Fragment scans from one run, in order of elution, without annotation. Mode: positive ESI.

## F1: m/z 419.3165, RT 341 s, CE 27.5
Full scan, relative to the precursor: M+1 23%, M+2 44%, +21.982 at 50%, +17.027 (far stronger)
High	57.071,71.086,85.102,149.024
Mid	209.081
Low	53.003,58.066,62.983,69.071,80.949,81.071,89.060,96.963,123.117,129.055,147.066,159.077,164.921,167.034,180.895,183.102,184.106,191.071,201.113,202.108,202.116,216.124,312.715

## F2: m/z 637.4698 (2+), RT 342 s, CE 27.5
High	525.182,581.244
Mid	89.060,133.086,177.113,393.087
Low	96.963,97.102,102.068,117.092,124.081,131.071,134.090,146.094,147.117,149.118,199.126,221.139,222.880,239.047,295.110,337.024,397.082,453.145,469.119,491.336,585.238,641.302

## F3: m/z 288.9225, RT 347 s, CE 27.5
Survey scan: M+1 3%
High	90.977
Mid	220.935
Low	57.071,96.963,280.992

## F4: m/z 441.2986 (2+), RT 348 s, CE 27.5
High	441.299
Low	65.817,65.819,81.070,90.977,96.962,96.965,102.092,105.034,109.102,123.117,135.003,164.921,171.006,184.134,202.108,215.152,216.124,234.178,284.185,284.684,315.157,334.728,391.745,423.441,482.325,501.356,585.375

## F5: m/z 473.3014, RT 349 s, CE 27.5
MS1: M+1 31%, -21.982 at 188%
High	221.019,473.302
Low	80.948,96.964,262.046,281.077,361.193

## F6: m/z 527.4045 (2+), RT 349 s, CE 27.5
High	89.060,133.086,242.248,270.280
Mid	88.076,149.118,177.113
Low	73.029,73.065,85.102,87.045,96.965,97.102,102.068,102.092,107.071,111.117,117.091,124.081,131.071,134.090,146.094,155.099,164.921,199.126,221.139,283.176,306.852

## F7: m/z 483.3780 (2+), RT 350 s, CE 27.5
High	89.060,133.086,177.113
Mid	71.086,85.102,149.118,199.037,357.147
Low	73.066,80.055,80.949,83.086,87.045,90.977,96.964,97.102,102.068,107.071,117.092,121.123,124.081,134.090,135.117,200.041,221.139,283.175,288.923,483.376

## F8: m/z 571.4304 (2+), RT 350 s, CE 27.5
High	89.060,133.086,177.112
Mid	85.102,87.045,149.118,242.248,270.280
Low	80.055,83.086,96.963,97.102,102.068,107.071,117.091,121.123,124.081,131.071,134.090,155.100,164.921,199.126,203.128,221.139,283.176,311.295,513.097,553.509

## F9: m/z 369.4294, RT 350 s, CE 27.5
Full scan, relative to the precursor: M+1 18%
High	369.429
Mid	327.079
Low	57.071,71.086,74.061,80.949,81.071,83.086,90.977,95.086,96.922,96.964,107.967,109.102,123.117,129.055,158.964,164.921,232.909,324.327,328.082

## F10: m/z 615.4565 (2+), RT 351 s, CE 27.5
High	89.060,133.086,177.112
Mid	85.102,87.045,117.091,149.118,164.921
Low	90.064,96.962,96.966,97.102,102.068,107.071,111.117,124.081,131.071,131.107,134.090,146.094,175.097,199.126,216.923,221.139,343.132,411.119,615.457,948.158

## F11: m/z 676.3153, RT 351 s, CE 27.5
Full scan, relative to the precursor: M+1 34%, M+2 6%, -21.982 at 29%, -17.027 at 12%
High	117.011,376.996,407.007
Mid	83.050,147.021,165.032
Low	53.040,57.071,59.050,67.055,71.086,85.102,96.965,135.021,163.016,177.068,207.079,260.993,321.050,322.949,340.959,383.006,401.018,404.038,467.065,659.289

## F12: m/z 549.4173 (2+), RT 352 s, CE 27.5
High	89.060,133.086
Mid	85.102,87.045,149.118,177.113
Low	80.055,81.071,83.086,95.086,96.965,97.102,99.117,102.068,107.071,111.117,117.091,121.102,124.081,131.071,135.117,155.100,199.126,221.139,226.952,265.165,283.175,549.416

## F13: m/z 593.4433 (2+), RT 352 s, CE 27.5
High	89.060,133.086,177.113,473.301
Mid	85.102,87.045,96.965,117.091,149.118
Low	83.086,95.086,96.962,97.102,102.068,107.071,111.117,124.081,131.071,184.074,221.139,265.166,283.176,514.609,556.143,575.539,757.048,1110.920,1153.666

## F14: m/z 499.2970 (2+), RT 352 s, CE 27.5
High	158.964,164.921,226.952,499.298
Mid	90.977,216.124
Low	80.949,81.071,96.965,123.117,124.120,199.037,200.041,201.041,202.045,202.108,247.015,284.684,285.186,294.879,301.212,307.072,362.867,371.163,392.247,431.171,485.286,540.324

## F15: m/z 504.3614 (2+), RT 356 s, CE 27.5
High	102.092,123.117,202.108,232.908,340.322,347.178
Mid	81.071,184.170,283.264,284.186,300.896,341.325,403.241,407.235,463.298,585.375
Low	84.082,96.965,103.095,133.086,164.921,291.115,353.293,454.346,459.304,586.379,823.604,824.607

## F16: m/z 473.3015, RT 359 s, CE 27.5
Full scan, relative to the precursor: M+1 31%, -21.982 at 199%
High	221.019,473.301
Low	50.989,52.941,55.892,80.949,89.060,96.962,96.965,123.117,159.077,175.153,210.806,232.922,262.045,281.077,357.148,361.194,368.797,405.439

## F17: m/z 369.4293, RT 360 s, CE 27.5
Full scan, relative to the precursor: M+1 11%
High	369.429
Mid	327.079
Low	57.071,60.082,80.949,81.070,90.977,95.086,96.922,96.962,96.965,107.967,123.117,164.921,232.909,324.327,328.082

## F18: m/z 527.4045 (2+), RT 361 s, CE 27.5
High	89.060,133.086,177.113
Mid	85.102,87.045,102.092,149.118,164.921,242.248,270.280
Low	73.029,73.065,83.086,96.965,97.102,102.068,107.071,117.092,121.123,124.081,131.107,134.090,135.117,178.116,221.139,283.175,306.852,357.148

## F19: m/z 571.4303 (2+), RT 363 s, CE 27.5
High	89.060,133.086,177.113
Mid	85.102,87.045,96.963,149.117
Low	80.055,90.064,97.102,102.068,107.071,124.081,131.071,134.090,155.099,164.921,194.581,199.126,221.139,283.175,408.819,443.197,513.094,524.763,655.042,851.304,950.977

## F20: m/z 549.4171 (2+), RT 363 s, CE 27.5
High	89.060,133.086,177.113
Mid	85.102,87.045,96.963,149.117,549.413
Low	80.055,81.071,83.086,95.086,97.102,99.117,102.068,107.071,107.086,109.102,111.117,117.091,123.117,124.081,131.071,135.117,199.126,203.129,221.139,226.953

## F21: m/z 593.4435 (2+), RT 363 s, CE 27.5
High	89.060,133.086
Mid	85.102,87.045,96.965,97.102,117.091,149.118,177.113,575.534
Low	83.086,95.086,102.068,107.071,124.081,151.097,164.921,184.074,199.126,221.139,372.166,406.223,453.686,468.025,784.661,880.302,1000.462,1101.791

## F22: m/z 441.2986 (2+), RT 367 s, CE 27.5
High	441.299
Low	65.644,65.646,81.071,83.086,89.060,90.977,95.086,96.964,102.092,123.117,164.921,171.006,189.016,202.108,216.124,220.935,284.186,284.684,288.923,315.157,334.728,391.744,454.389,482.326,501.354,585.376,756.988

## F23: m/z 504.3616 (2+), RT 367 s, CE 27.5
High	102.092,123.117,232.908,340.322,347.178
Mid	81.071,96.965,164.921,202.108,283.264,300.896,341.325,403.240,407.236,463.298,585.375
Low	84.081,89.060,96.922,96.962,133.086,184.170,284.186,291.115,353.293,586.378,823.607,824.606

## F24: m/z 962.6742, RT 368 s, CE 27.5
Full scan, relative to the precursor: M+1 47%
High	219.175,443.171
Mid	96.962,96.965,163.112,415.176,471.239,499.234,527.301,555.294,563.230,591.223,731.417
Low	69.040,100.069,106.910,163.942,357.148,515.979

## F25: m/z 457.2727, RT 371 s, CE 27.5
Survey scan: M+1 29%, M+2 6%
High	96.965,129.055,372.166,457.278
Mid	59.086,65.062,69.071,90.977,96.962,107.968,135.004,139.945,164.921,211.133,313.274,390.786

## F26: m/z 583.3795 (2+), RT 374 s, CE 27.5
High	102.092,123.117,159.077,176.120,216.124,226.952,243.942
Mid	84.081,90.977,96.965,107.967,158.965,164.921,166.160,184.170,202.108,232.183,284.186,285.182,294.879,334.729,362.184,362.866,380.196,476.819,485.287,499.079,583.375

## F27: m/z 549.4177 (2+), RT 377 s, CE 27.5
High	89.060,133.086,177.112
Mid	81.071,83.086,85.102,87.045,95.086,96.965,97.102,135.117,149.118,221.139
Low	80.055,102.068,107.071,107.086,109.102,111.118,121.102,123.117,131.070,135.003,137.133,155.099,216.923,226.952,549.417

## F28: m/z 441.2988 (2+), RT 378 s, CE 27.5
High	441.299
Low	65.940,81.071,90.977,95.086,96.963,102.092,105.034,123.117,171.006,189.016,202.108,216.123,315.157,334.728,380.390,482.326,501.357,585.375

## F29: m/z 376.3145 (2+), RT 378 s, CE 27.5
High	102.092,123.117,302.197,311.295,368.353
Mid	62.061,81.071,376.314,568.458
Low	57.071,84.081,95.086,96.962,103.095,128.107,135.117,151.097,164.921,184.170,222.879,234.178,303.200,312.299,369.356,394.370,424.307,441.334,569.461

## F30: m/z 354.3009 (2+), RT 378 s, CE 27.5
High	58.066,103.076,123.117,258.170,311.295,354.301,368.353
Mid	62.061,81.071,84.081,102.092,140.144,212.165,380.280,397.307,568.458
Low	59.050,80.949,87.045,88.076,95.086,96.963,259.174,312.298,328.322,369.357,398.311,569.461

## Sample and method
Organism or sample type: Homo sapiens
Acquired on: Thermo Q Exactive Orbitrap
Clinical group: healthy
Material: adipose tissue
Extract: acetonitrile phase (polar lipids)
Sample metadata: chromatography: Reversed phase; Thermo Accucore C18 (150 x 2.1mm,2.6um); extraction phase: ACN; sample source: Gluteal WAT
Dataset: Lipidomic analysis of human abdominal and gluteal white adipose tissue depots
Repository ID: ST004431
